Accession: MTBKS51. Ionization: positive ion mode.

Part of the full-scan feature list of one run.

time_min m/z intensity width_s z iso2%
17.10 425.369 7.6e1 4 - -
17.10 392.294 6.6e1 7 - -
17.10 704.675 6.5e1 6 - -
17.10 553.436 6.0e1 5 - -
17.10 383.328 5.9e1 3 - -
17.10 195.122 4.5e1 5 - -
17.10 251.184 3.9e1 12 - -
17.11 492.433 1.2e2 25 - -
17.11 491.417 1.1e2 4 - -
17.11 621.592 1.1e2 4 - -
17.11 504.422 1.1e2 6 - -
17.11 589.527 1.0e2 6 - -
17.11 559.468 1.0e2 5 - -
17.11 437.367 9.6e1 5 - -
17.11 688.640 8.8e1 4 - -
17.11 313.233 7.3e1 6 - -
17.11 448.372 6.8e1 23 - -
17.11 352.300 6.0e1 20 - -
17.11 355.283 4.3e1 6 - -
17.12 366.313 1.3e2 9 - -
17.12 557.449 1.2e2 7 - -
17.12 671.556 1.0e2 10 - -
17.12 515.412 9.1e1 11 - -
17.12 497.463 7.2e1 8 - -
17.12 533.355 7.0e1 6 - -
17.12 675.633 6.9e1 6 - -
17.12 402.286 5.8e1 14 - -
17.12 547.470 1.1e2 5 - -
17.12 450.391 9.8e1 39 - -
17.12 678.651 9.4e1 5 - -
17.12 672.513 8.6e1 6 - -
17.12 405.313 7.3e1 9 - -
17.12 692.680 7.1e1 4 - -
17.12 597.599 6.8e1 17 - -
17.12 702.663 6.6e1 10 1 -
17.12 541.530 5.5e1 7 - -
17.12 611.171 5.3e1 13 - -
17.13 505.431 1.2e2 17 - -
17.13 584.483 1.2e2 5 - -
17.13 502.413 8.7e1 9 - -
17.13 511.487 7.5e1 5 - -
17.13 498.489 7.3e1 29 - -
17.13 368.302 5.8e1 8 - -
17.13 956.580 4.9e1 3 - -
17.13 513.507 4.5e1 5 - -
17.13 358.257 4.1e1 6 - -
17.14 466.410 1.1e2 4 - -
17.14 459.336 1.0e2 4 - -
17.14 217.103 9.2e1 12 - -
17.14 437.370 9.1e1 25 - -
17.14 422.352 7.0e1 6 - -
17.14 381.318 6.5e1 13 - -
17.14 457.340 5.9e1 13 - -
17.14 619.435 5.9e1 4 - -
17.14 725.613 5.1e1 6 - -
17.14 215.125 5.1e1 3 - -
17.14 382.324 4.3e1 7 - -
17.14 577.367 4.1e1 3 - -
17.14 514.520 3.6e1 4 - -
17.15 554.550 1.2e2 5 - -
17.15 585.479 1.1e2 4 - -
17.15 499.394 1.0e2 22 - -
17.15 467.420 9.7e1 4 - -
17.15 481.427 8.9e1 3 - -
17.15 690.654 8.7e1 15 - -
17.15 408.352 7.8e1 8 - -
17.15 425.364 7.5e1 5 - -
17.15 367.304 6.0e1 6 - -
17.15 434.360 5.6e1 8 - -
17.15 717.533 5.4e1 3 - -
17.15 742.568 5.3e1 6 - -
17.15 103.957 3.6e1 6 - -
17.16 670.569 1.3e2 21 - -
17.16 533.463 1.2e2 32 - -
17.16 509.462 1.2e2 29 - -
17.16 633.584 9.9e1 9 - -
17.16 596.491 9.5e1 4 - -
17.16 527.524 5.0e1 2 - -
17.17 660.616 1.3e2 3 - -
17.17 476.407 9.1e1 15 - -
17.17 623.601 9.1e1 6 - -
17.17 484.479 5.8e1 14 - -
17.17 679.667 5.5e1 8 - -
17.17 409.352 5.5e1 10 - -
17.17 704.515 5.0e1 5 - -
17.17 335.274 1.3e2 48 - -
17.17 495.441 1.2e2 6 - -
17.17 545.452 1.1e2 13 - -
17.17 449.371 9.9e1 44 - -
17.17 712.609 9.5e1 7 - -
17.17 380.322 8.6e1 4 - -
17.17 420.322 8.2e1 6 - -
17.17 436.378 7.7e1 7 - -
17.17 359.233 4.6e1 4 - -
17.18 441.343 1.3e2 8 - -
17.18 601.498 1.3e2 10 - -
17.18 513.406 1.2e2 21 1 73
17.18 517.430 1.2e2 8 - -
17.18 621.586 1.1e2 3 - -
17.18 461.364 9.7e1 5 - -
